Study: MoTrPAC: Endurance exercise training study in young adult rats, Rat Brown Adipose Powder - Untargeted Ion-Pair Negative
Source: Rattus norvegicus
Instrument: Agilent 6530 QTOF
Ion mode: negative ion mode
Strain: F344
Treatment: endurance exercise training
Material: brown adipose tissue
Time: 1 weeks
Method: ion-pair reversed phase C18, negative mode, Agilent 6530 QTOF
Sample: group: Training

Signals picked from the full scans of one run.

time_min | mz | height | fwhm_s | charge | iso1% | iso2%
13.54 | 684.040 | 4.3e3 | 40 | - | - | -
13.54 | 835.052 | 4.2e3 | 37 | - | - | -
13.54 | 464.301 | 4.1e3 | 4 | - | - | -
13.54 | 557.019 | 3.8e3 | 8 | - | - | -
13.54 | 656.043 | 3.7e3 | 26 | - | - | -
13.54 | 861.058 | 3.4e3 | 41 | - | - | -
13.54 | 672.047 | 3.3e3 | 8 | - | - | -
13.54 | 768.054 | 3.2e3 | 20 | - | - | -
13.54 | 871.062 | 3.0e3 | 25 | - | - | -
13.54 | 600.026 | 2.7e3 | 37 | - | - | -
13.56 | 651.031 | 7.4e3 | 50 | - | - | -
13.56 | 697.038 | 6.8e3 | 46 | - | - | -
13.56 | 663.029 | 6.8e3 | 54 | - | - | -
13.56 | 709.038 | 6.8e3 | 56 | 1 | 62 | 101
13.56 | 725.038 | 6.7e3 | 49 | - | - | -
13.56 | 673.036 | 6.3e3 | 57 | - | - | -
13.56 | 731.036 | 5.7e3 | 44 | - | - | -
13.56 | 791.044 | 5.5e3 | 49 | - | - | -
13.56 | 761.042 | 5.5e3 | 43 | - | - | -
13.56 | 635.021 | 5.3e3 | 18 | - | - | -
13.56 | 621.028 | 5.2e3 | 25 | - | - | -
13.56 | 775.044 | 5.0e3 | 51 | - | - | -
13.56 | 559.023 | 4.8e3 | 56 | - | - | -
13.56 | 628.034 | 3.9e3 | 46 | - | - | -
13.56 | 831.056 | 3.9e3 | 50 | - | - | -
13.56 | 724.045 | 3.7e3 | 52 | - | - | -
13.56 | 658.040 | 3.7e3 | 45 | - | - | -
13.56 | 716.043 | 3.7e3 | 43 | - | - | -
13.56 | 632.028 | 3.5e3 | 37 | - | - | -
13.56 | 859.062 | 3.5e3 | 24 | - | - | -
13.56 | 682.035 | 3.3e3 | 52 | - | - | -
13.56 | 758.047 | 3.3e3 | 47 | - | - | -
13.56 | 527.298 | 3.2e3 | 4 | - | - | -
13.56 | 851.066 | 3.0e3 | 10 | - | - | -
13.56 | 481.008 | 2.9e3 | 23 | - | - | -
13.56 | 578.031 | 2.7e3 | 40 | - | - | -
13.56 | 828.054 | 2.3e3 | 39 | - | - | -
13.58 | 741.041 | 6.8e3 | 57 | 1 | 58 | -
13.58 | 713.033 | 6.6e3 | 50 | 1 | 55 | -
13.58 | 661.031 | 6.1e3 | 19 | - | - | -
13.58 | 707.037 | 6.1e3 | 52 | - | - | -
13.58 | 523.007 | 5.7e3 | 21 | - | - | -
13.58 | 823.051 | 4.8e3 | 27 | 1 | 66 | 80
13.58 | 600.017 | 3.4e3 | 16 | - | - | -
13.58 | 754.049 | 3.1e3 | 42 | - | - | -
13.58 | 802.054 | 2.9e3 | 47 | - | - | -
13.58 | 436.999 | 2.8e3 | 19 | - | - | -
13.58 | 883.056 | 2.7e3 | 26 | 1 | 64 | -
13.58 | 822.054 | 2.6e3 | 43 | - | - | -
13.58 | 800.050 | 2.5e3 | 8 | - | - | -
13.58 | 842.059 | 2.5e3 | 34 | - | - | -
13.58 | 568.022 | 2.4e3 | 23 | - | - | -
13.58 | 564.018 | 2.2e3 | 16 | - | - | -
13.59 | 787.046 | 6.5e3 | 37 | 1 | 56 | -
13.59 | 510.129 | 5.9e3 | 4 | - | - | -
13.59 | 627.025 | 5.9e3 | 10 | - | - | -
13.59 | 811.054 | 5.1e3 | 22 | - | - | -
13.59 | 635.029 | 5.0e3 | 37 | - | - | -
13.59 | 702.054 | 4.7e3 | 6 | - | - | -
13.59 | 513.010 | 4.3e3 | 29 | - | - | -
13.59 | 760.048 | 3.7e3 | 30 | - | - | -
13.59 | 660.038 | 3.6e3 | 52 | - | - | -
13.59 | 680.037 | 3.5e3 | 42 | - | - | -
13.59 | 756.052 | 3.5e3 | 39 | - | - | -
13.59 | 752.049 | 3.4e3 | 30 | - | - | -
13.59 | 808.054 | 3.3e3 | 42 | - | - | -
13.59 | 750.055 | 3.1e3 | 34 | - | - | -
13.59 | 806.056 | 2.9e3 | 41 | - | - | -
13.59 | 654.038 | 2.7e3 | 13 | - | - | -
13.59 | 854.060 | 2.6e3 | 32 | - | - | -
13.59 | 548.014 | 2.2e3 | 20 | - | - | -
13.59 | 838.060 | 2.2e3 | 32 | - | - | -
13.61 | 637.025 | 6.8e3 | 57 | 1 | 50 | -
13.61 | 765.045 | 6.0e3 | 44 | 1 | 61 | 83
13.61 | 773.044 | 5.9e3 | 45 | - | - | -
13.61 | 617.083 | 5.2e3 | 4 | - | - | -
13.61 | 532.111 | 5.1e3 | 5 | - | - | -
13.61 | 793.048 | 5.0e3 | 50 | - | - | -
13.61 | 585.014 | 4.9e3 | 15 | - | - | -
13.61 | 763.040 | 4.9e3 | 54 | 1 | 58 | -
13.61 | 692.044 | 3.8e3 | 49 | - | - | -
13.61 | 630.035 | 3.7e3 | 49 | - | - | -
13.61 | 748.047 | 3.7e3 | 40 | - | - | -
13.61 | 732.045 | 3.7e3 | 51 | - | - | -
13.61 | 770.058 | 3.6e3 | 14 | - | - | -
13.61 | 740.045 | 3.6e3 | 46 | - | - | -
13.61 | 489.009 | 3.5e3 | 56 | - | - | -
13.61 | 734.047 | 3.5e3 | 45 | - | - | -
13.61 | 650.028 | 3.4e3 | 31 | - | - | -
13.61 | 624.036 | 3.1e3 | 45 | - | - | -
13.61 | 776.048 | 3.1e3 | 40 | - | - | -
13.61 | 668.032 | 3.0e3 | 25 | - | - | -
13.61 | 762.050 | 3.0e3 | 45 | - | - | -
13.61 | 640.038 | 2.8e3 | 39 | - | - | -
13.61 | 782.054 | 2.7e3 | 29 | - | - | -
13.61 | 507.008 | 2.6e3 | 7 | - | - | -
13.61 | 830.060 | 2.5e3 | 38 | - | - | -
13.61 | 901.064 | 2.4e3 | 14 | - | - | -
13.61 | 398.990 | 2.4e3 | 14 | - | - | -
13.63 | 669.030 | 7.1e3 | 53 | 1 | 48 | -
13.63 | 721.039 | 6.1e3 | 15 | 1 | 63 | -
13.63 | 719.032 | 6.0e3 | 23 | - | - | -
13.63 | 708.045 | 3.9e3 | 24 | - | - | -
13.63 | 648.033 | 3.6e3 | 40 | - | - | -
13.63 | 706.047 | 3.6e3 | 23 | - | - | -
13.63 | 772.051 | 3.5e3 | 47 | - | - | -
13.63 | 780.053 | 3.3e3 | 41 | - | - | -
13.63 | 810.052 | 2.9e3 | 35 | - | - | -
13.63 | 798.053 | 2.8e3 | 51 | - | - | -
13.63 | 487.003 | 2.7e3 | 16 | - | - | -
13.63 | 664.354 | 2.6e3 | 8 | - | - | -
13.63 | 816.061 | 2.5e3 | 49 | - | - | -
13.64 | 448.173 | 1.2e4 | 5 | - | - | -
13.64 | 473.268 | 5.5e3 | 6 | 1 | 32 | -
13.64 | 445.200 | 4.3e3 | 5 | - | - | -
13.64 | 704.054 | 4.2e3 | 6 | - | - | -
13.64 | 690.043 | 4.1e3 | 50 | - | - | -
13.64 | 493.002 | 2.5e3 | 18 | - | - | -
13.64 | 840.058 | 2.3e3 | 51 | - | - | -
13.66 | 729.038 | 6.9e3 | 46 | 1 | 54 | -
13.66 | 688.037 | 3.9e3 | 35 | - | - | -
13.66 | 430.291 | 3.4e3 | 6 | - | - | -
13.66 | 818.060 | 2.7e3 | 27 | - | - | -
13.66 | 800.061 | 2.6e3 | 23 | - | - | -
13.66 | 477.000 | 2.5e3 | 8 | - | - | -
13.66 | 885.069 | 2.2e3 | 9 | - | - | -
13.68 | 826.786 | 1.2e4 | 54 | - | - | -
13.68 | 996.740 | 9.2e3 | 51 | - | - | -
13.68 | 681.030 | 5.7e3 | 57 | - | - | -
13.68 | 744.046 | 3.7e3 | 39 | - | - | -
13.68 | 712.046 | 3.5e3 | 47 | - | - | -
13.68 | 738.047 | 3.4e3 | 35 | - | - | -
13.68 | 820.057 | 2.8e3 | 44 | - | - | -
13.68 | 782.047 | 2.7e3 | 19 | - | - | -
13.69 | 1081.718 | 8.9e3 | 41 | - | - | -
13.69 | 1166.695 | 8.1e3 | 16 | - | - | -
13.69 | 362.159 | 7.6e3 | 4 | - | - | -
13.69 | 701.032 | 6.8e3 | 37 | 1 | 54 | -
13.69 | 359.185 | 4.1e3 | 5 | - | - | -
13.69 | 557.011 | 3.6e3 | 18 | - | - | -
13.69 | 778.046 | 3.4e3 | 47 | - | - | -
13.69 | 836.062 | 2.6e3 | 36 | - | - | -
13.71 | 708.041 | 3.4e3 | 20 | - | - | -
13.71 | 796.053 | 2.8e3 | 37 | - | - | -
13.71 | 634.023 | 2.8e3 | 16 | - | - | -
13.73 | 786.054 | 3.4e3 | 43 | - | - | -
13.73 | 826.042 | 3.1e3 | 45 | - | - | -
13.73 | 852.068 | 2.5e3 | 21 | - | - | -
13.73 | 850.061 | 2.4e3 | 17 | - | - | -
13.73 | 610.027 | 2.4e3 | 10 | - | - | -
13.73 | 832.058 | 2.4e3 | 31 | - | - | -
13.74 | 537.343 | 1.0e4 | 5 | 1 | 31 | -
13.74 | 621.018 | 3.9e3 | 17 | - | - | -
13.74 | 607.018 | 3.2e3 | 12 | - | - | -
13.74 | 792.051 | 2.9e3 | 40 | - | - | -
13.74 | 652.026 | 2.8e3 | 15 | - | - | -
13.74 | 812.040 | 2.4e3 | 10 | - | - | -
13.74 | 866.065 | 2.2e3 | 19 | - | - | -
13.76 | 231.944 | 6.2e3 | 95 | - | - | -
13.76 | 581.012 | 3.7e3 | 14 | - | - | -
13.76 | 543.007 | 3.7e3 | 7 | - | - | -
13.76 | 531.006 | 2.7e3 | 7 | - | - | -
13.76 | 918.226 | 2.5e3 | 11 | - | - | -
13.76 | 874.065 | 2.3e3 | 8 | - | - | -
13.78 | 838.543 | 9.3e3 | 5 | 1 | 52 | -
13.78 | 525.343 | 4.9e3 | 5 | - | - | -
13.78 | 555.251 | 3.9e3 | 5 | - | - | -
13.78 | 684.034 | 2.9e3 | 8 | - | - | -
13.78 | 505.006 | 2.7e3 | 9 | - | - | -
13.78 | 736.056 | 2.7e3 | 11 | - | - | -
13.78 | 62.988 | 2.5e3 | 29 | - | - | -
13.78 | 782.059 | 2.5e3 | 15 | - | - | -
13.79 | 515.314 | 5.4e3 | 5 | - | - | -
13.79 | 782.480 | 4.8e3 | 5 | 1 | 40 | -
13.79 | 141.017 | 4.4e3 | 6 | - | - | -
13.79 | 653.023 | 4.4e3 | 14 | - | - | -
13.79 | 796.496 | 4.0e3 | 5 | 1 | 59 | -
13.79 | 621.361 | 3.6e3 | 5 | - | - | -
13.79 | 712.411 | 3.3e3 | 6 | - | - | -
13.79 | 63.993 | 3.1e3 | 34 | - | - | -
13.79 | 517.313 | 2.8e3 | 4 | - | - | -
13.79 | 704.040 | 2.8e3 | 16 | - | - | -
13.79 | 756.047 | 2.6e3 | 12 | - | - | -
13.79 | 632.021 | 2.5e3 | 14 | - | - | -
13.79 | 608.023 | 2.4e3 | 11 | - | - | -
13.79 | 474.997 | 2.4e3 | 13 | - | - | -
13.81 | 834.056 | 3.2e3 | 50 | - | - | -
13.81 | 814.057 | 2.7e3 | 43 | - | - | -
13.83 | 964.269 | 6.8e3 | 6 | 1 | 40 | -
13.83 | 868.064 | 4.7e3 | 62 | - | - | -
13.83 | 323.186 | 4.2e3 | 4 | - | - | -
13.83 | 760.041 | 2.6e3 | 16 | - | - | -
13.84 | 988.269 | 7.1e3 | 7 | 1 | 43 | -
13.84 | 498.291 | 4.1e3 | 12 | - | - | -
13.84 | 545.005 | 2.2e3 | 8 | - | - | -
13.86 | 496.304 | 6.5e3 | 6 | - | - | -
13.86 | 551.002 | 2.9e3 | 13 | - | - | -
13.86 | 1010.250 | 2.6e3 | 4 | - | - | -
13.86 | 601.011 | 2.5e3 | 10 | - | - | -
13.86 | 770.051 | 2.5e3 | 12 | - | - | -
13.88 | 514.361 | 2.9e3 | 4 | - | - | -
13.88 | 728.033 | 2.7e3 | 10 | - | - | -
13.88 | 625.017 | 2.6e3 | 10 | - | - | -
13.89 | 287.121 | 9.3e3 | 4 | - | - | -
13.89 | 492.257 | 3.9e3 | 4 | - | - | -
13.89 | 673.018 | 3.1e3 | 9 | - | - | -
13.89 | 607.006 | 2.2e3 | 8 | - | - | -
13.91 | 996.741 | 9.6e3 | 13 | - | - | -
13.91 | 475.285 | 8.6e3 | 5 | - | - | -
13.91 | 538.280 | 3.7e3 | 4 | - | - | -
13.91 | 661.022 | 2.7e3 | 9 | - | - | -
13.91 | 589.012 | 2.4e3 | 5 | - | - | -
13.91 | 467.286 | 2.2e3 | 23 | - | - | -
13.93 | 1081.718 | 8.1e3 | 12 | - | - | -
13.93 | 426.262 | 4.8e3 | 5 | - | - | -
13.93 | 623.006 | 2.7e3 | 11 | - | - | -
13.94 | 1166.696 | 6.4e3 | 12 | - | - | -
13.94 | 562.280 | 4.9e3 | 4 | - | - | -
13.94 | 1123.010 | 4.3e3 | 11 | - | - | -
13.94 | 719.027 | 2.9e3 | 7 | - | - | -
13.94 | 472.258 | 2.8e3 | 21 | - | - | -
13.96 | 468.260 | 8.5e3 | 5 | - | - | -
13.96 | 953.044 | 4.0e3 | 59 | 1 | 49 | 45
13.96 | 1085.064 | 2.8e3 | 4 | - | - | -
13.98 | 411.250 | 9.7e3 | 4 | - | - | -
13.98 | 280.159 | 3.5e3 | 94 | - | - | -
13.98 | 660.195 | 3.4e3 | 5 | - | - | -
13.98 | 572.312 | 3.2e3 | 12 | - | - | -
13.98 | 473.222 | 3.0e3 | 16 | - | - | -
13.98 | 1163.058 | 2.3e3 | 11 | - | - | -
13.99 | 911.763 | 1.1e4 | 13 | - | - | -
13.99 | 1071.053 | 2.4e3 | 11 | - | - | -
13.99 | 1121.054 | 2.4e3 | 10 | - | - | -
13.99 | 1151.053 | 2.4e3 | 13 | - | - | -
13.99 | 1137.054 | 2.2e3 | 13 | - | - | -
14.06 | 130.939 | 1.0e4 | 46 | - | - | -
14.06 | 868.030 | 4.4e3 | 12 | - | - | -
14.06 | 980.993 | 4.1e3 | 8 | - | - | -
14.06 | 484.261 | 4.0e3 | 8 | - | - | -
14.06 | 1187.016 | 2.8e3 | 8 | - | - | -
14.06 | 402.283 | 2.6e3 | 8 | - | - | -
14.08 | 1179.000 | 3.5e3 | 34 | - | - | -
14.09 | 486.860 | 1.2e4 | 8 | - | - | -
14.09 | 996.706 | 1.1e4 | 8 | - | - | -
14.09 | 1166.652 | 7.7e3 | 8 | - | - | -
14.09 | 231.935 | 6.3e3 | 8 | - | - | -
14.09 | 1161.012 | 3.6e3 | 6 | - | - | -
14.09 | 1185.018 | 3.1e3 | 8 | - | - | -
14.09 | 1101.014 | 3.0e3 | 7 | 1 | 58 | -
14.09 | 1055.012 | 2.9e3 | 8 | - | - | -
14.09 | 1061.008 | 2.9e3 | 7 | - | - | -
14.09 | 1044.996 | 2.8e3 | 21 | - | - | -
14.09 | 100.931 | 2.6e3 | 52 | - | - | -
14.09 | 1163.017 | 2.5e3 | 8 | - | - | -
14.09 | 1031.010 | 2.2e3 | 8 | - | - | -
14.11 | 1081.680 | 9.1e3 | 8 | - | - | -
14.11 | 512.269 | 4.7e3 | 6 | - | - | -
14.11 | 132.919 | 3.9e3 | 46 | - | - | -
14.11 | 1175.020 | 3.2e3 | 11 | - | - | -
14.11 | 1115.002 | 3.2e3 | 29 | - | - | -
14.11 | 1137.013 | 3.1e3 | 7 | - | - | -
14.11 | 1151.023 | 2.9e3 | 8 | - | - | -
14.11 | 1059.004 | 2.9e3 | 8 | - | - | -
14.11 | 1039.005 | 2.8e3 | 8 | - | - | -
14.11 | 1095.012 | 2.8e3 | 11 | - | - | -
14.11 | 1147.010 | 2.8e3 | 9 | - | - | -
14.11 | 1028.999 | 2.7e3 | 14 | - | - | -
14.11 | 1097.013 | 2.7e3 | 8 | - | - | -
14.11 | 990.245 | 2.6e3 | 10 | - | - | -
14.11 | 1168.033 | 2.5e3 | 8 | - | - | -
14.11 | 997.000 | 2.5e3 | 19 | - | - | -
14.13 | 231.933 | 6.2e3 | 35 | - | - | -
14.13 | 1145.013 | 2.9e3 | 8 | - | - | -
14.13 | 534.239 | 2.6e3 | 8 | - | - | -
14.14 | 826.748 | 1.2e4 | 22 | - | - | -
14.14 | 911.721 | 1.1e4 | 22 | - | - | -
14.14 | 1158.998 | 3.5e3 | 26 | - | - | -
14.14 | 1092.995 | 3.4e3 | 34 | - | - | -
14.14 | 1016.990 | 2.7e3 | 31 | - | - | -
14.14 | 986.983 | 2.5e3 | 9 | - | - | -
14.14 | 1066.005 | 2.5e3 | 13 | - | - | -
14.14 | 910.970 | 2.2e3 | 25 | - | - | -
14.16 | 1179.016 | 3.2e3 | 9 | - | - | -
14.16 | 1017.007 | 2.8e3 | 13 | - | - | -
14.16 | 1051.006 | 2.7e3 | 10 | - | - | -
14.16 | 1037.007 | 2.6e3 | 8 | - | - | -
14.16 | 1110.027 | 2.5e3 | 9 | - | - | -
14.16 | 1045.015 | 2.3e3 | 10 | - | - | -
14.18 | 1081.667 | 1.0e4 | 19 | 1 | 9 | 10
14.18 | 868.023 | 4.4e3 | 16 | - | - | -
14.18 | 1187.001 | 3.6e3 | 30 | - | - | -
14.18 | 1163.001 | 3.6e3 | 27 | - | - | -
14.18 | 1180.996 | 3.5e3 | 9 | - | - | -
14.18 | 1068.995 | 3.1e3 | 29 | - | - | -
14.18 | 472.243 | 3.0e3 | 19 | - | - | -
14.18 | 1087.001 | 2.8e3 | 32 | - | - | -
14.18 | 1174.004 | 2.8e3 | 10 | - | - | -
14.18 | 988.988 | 2.6e3 | 35 | - | - | -
14.18 | 1024.989 | 2.4e3 | 21 | - | - | -
14.18 | 992.988 | 2.2e3 | 15 | - | - | -
14.19 | 1122.976 | 4.6e3 | 33 | - | - | -
14.19 | 1197.003 | 3.7e3 | 31 | - | - | -
14.19 | 1135.000 | 3.6e3 | 27 | - | - | -
14.19 | 1151.001 | 3.5e3 | 29 | - | - | -
14.19 | 1118.997 | 3.5e3 | 31 | - | - | -
14.19 | 1130.999 | 3.5e3 | 33 | 1 | 97 | -
14.19 | 1195.002 | 3.4e3 | 23 | - | - | -
14.19 | 1168.999 | 3.3e3 | 32 | - | - | -
14.19 | 1149.002 | 3.3e3 | 33 | - | - | -
14.19 | 1079.006 | 3.3e3 | 11 | - | - | -
14.19 | 1090.996 | 3.3e3 | 33 | - | - | -
14.19 | 984.977 | 3.2e3 | 23 | - | - | -
14.19 | 1140.997 | 3.1e3 | 32 | - | - | -
14.19 | 1054.995 | 2.9e3 | 34 | - | - | -
14.19 | 1006.990 | 2.6e3 | 30 | - | - | -
14.19 | 981.997 | 2.6e3 | 10 | - | - | -
14.21 | 1016.253 | 5.8e3 | 7 | 1 | 45 | 33
14.21 | 1128.998 | 3.6e3 | 29 | - | - | -
14.21 | 1164.999 | 3.5e3 | 28 | - | - | -
14.21 | 1193.003 | 3.4e3 | 26 | - | - | -
14.21 | 1113.001 | 3.3e3 | 33 | - | - | -
14.21 | 1104.998 | 3.3e3 | 34 | - | - | -
14.21 | 1038.989 | 3.3e3 | 34 | - | - | -
14.21 | 1142.997 | 3.2e3 | 26 | - | - | -
14.21 | 1106.998 | 3.2e3 | 34 | - | - | -
14.21 | 1108.996 | 3.1e3 | 33 | - | - | -
14.21 | 1096.995 | 3.1e3 | 29 | - | - | -
14.21 | 1030.994 | 3.0e3 | 24 | - | - | -
14.21 | 467.266 | 2.9e3 | 15 | - | - | -
14.21 | 1022.991 | 2.6e3 | 24 | - | - | -
14.21 | 1018.994 | 2.6e3 | 15 | - | - | -
14.21 | 115.917 | 2.4e3 | 58 | - | - | -
14.21 | 972.988 | 2.4e3 | 31 | - | - | -
14.21 | 976.992 | 2.3e3 | 13 | - | - | -
14.21 | 918.984 | 2.2e3 | 32 | - | - | -
14.23 | 1166.641 | 8.6e3 | 19 | - | - | -
14.23 | 316.907 | 6.2e3 | 34 | - | - | -
14.23 | 553.277 | 4.5e3 | 4 | 1 | 43 | -
14.23 | 283.124 | 4.2e3 | 6 | - | - | -
14.23 | 1116.997 | 4.0e3 | 27 | - | - | -
14.23 | 586.251 | 3.8e3 | 5 | - | - | -
14.23 | 1034.991 | 3.5e3 | 29 | - | - | -
14.23 | 1183.008 | 3.5e3 | 26 | - | - | -
14.23 | 1100.997 | 3.3e3 | 29 | - | - | -
14.23 | 1080.993 | 3.3e3 | 7 | - | - | -
14.23 | 1144.998 | 3.3e3 | 24 | - | - | -
14.23 | 1120.999 | 3.1e3 | 24 | 1 | 109 | -
14.23 | 1166.998 | 3.1e3 | 35 | - | - | -
14.23 | 1082.995 | 3.1e3 | 31 | - | - | -
14.23 | 694.927 | 3.0e3 | 4 | - | - | -
14.23 | 1058.992 | 3.0e3 | 22 | - | - | -
14.23 | 1052.996 | 2.9e3 | 33 | - | - | -
14.23 | 1116.011 | 2.8e3 | 10 | - | - | -
14.23 | 1020.994 | 2.8e3 | 34 | - | - | -
14.23 | 1047.004 | 2.6e3 | 16 | - | - | -
14.23 | 1004.994 | 2.3e3 | 31 | - | - | -
14.23 | 938.988 | 2.2e3 | 35 | - | - | -
14.23 | 966.989 | 2.2e3 | 19 | - | - | -
14.24 | 996.694 | 1.1e4 | 21 | - | - | -
14.24 | 572.287 | 5.9e3 | 35 | - | - | -
14.24 | 1182.994 | 4.1e3 | 21 | - | - | -
14.24 | 1124.994 | 4.0e3 | 23 | - | - | -
14.24 | 1174.999 | 3.5e3 | 23 | - | - | -
14.24 | 1154.998 | 3.4e3 | 28 | - | - | -
14.24 | 1127.002 | 3.3e3 | 36 | - | - | -
14.24 | 1088.993 | 3.3e3 | 32 | - | - | -
14.24 | 1191.004 | 3.3e3 | 37 | - | - | -
14.24 | 1098.995 | 3.2e3 | 32 | - | - | -
14.24 | 1138.999 | 3.1e3 | 33 | - | - | -
14.24 | 1030.007 | 2.9e3 | 15 | - | - | -
14.24 | 1073.008 | 2.9e3 | 16 | - | - | -
14.24 | 1086.001 | 2.9e3 | 14 | - | - | -
14.24 | 1026.994 | 2.7e3 | 31 | - | - | -
14.24 | 1043.000 | 2.7e3 | 34 | - | - | -
14.24 | 1050.016 | 2.6e3 | 16 | - | - | -
14.24 | 1010.993 | 2.6e3 | 31 | - | - | -
14.24 | 402.280 | 2.5e3 | 34 | - | - | -
14.24 | 1076.021 | 2.5e3 | 14 | - | - | -
14.24 | 1146.022 | 2.5e3 | 17 | - | - | -
14.24 | 978.987 | 2.3e3 | 22 | - | - | -
14.26 | 1037.988 | 4.9e3 | 35 | - | - | -
14.26 | 583.256 | 4.8e3 | 7 | - | - | -
14.26 | 1156.998 | 4.2e3 | 30 | 1 | 66 | -
14.26 | 1132.997 | 3.6e3 | 28 | - | - | -
14.26 | 1103.001 | 3.3e3 | 31 | - | - | -
14.26 | 1177.004 | 3.1e3 | 35 | - | - | -
14.26 | 1110.997 | 3.0e3 | 35 | - | - | -
14.26 | 1064.005 | 2.9e3 | 40 | 1 | 100 | -
14.26 | 998.002 | 2.9e3 | 36 | - | - | -
14.26 | 1056.996 | 2.7e3 | 33 | - | - | -
14.26 | 994.988 | 2.5e3 | 27 | - | - | -
14.26 | 1002.994 | 2.4e3 | 30 | - | - | -
14.26 | 415.334 | 2.4e3 | 13 | - | - | -
14.26 | 1000.986 | 2.4e3 | 16 | - | - | -
14.26 | 1009.000 | 2.4e3 | 25 | - | - | -
14.26 | 1036.996 | 2.3e3 | 28 | - | - | -
14.28 | 494.256 | 6.1e3 | 4 | - | - | -
14.28 | 1146.995 | 3.7e3 | 24 | 1 | 86 | -
14.28 | 1066.991 | 3.3e3 | 27 | - | - | -
14.28 | 1137.000 | 3.3e3 | 30 | - | - | -
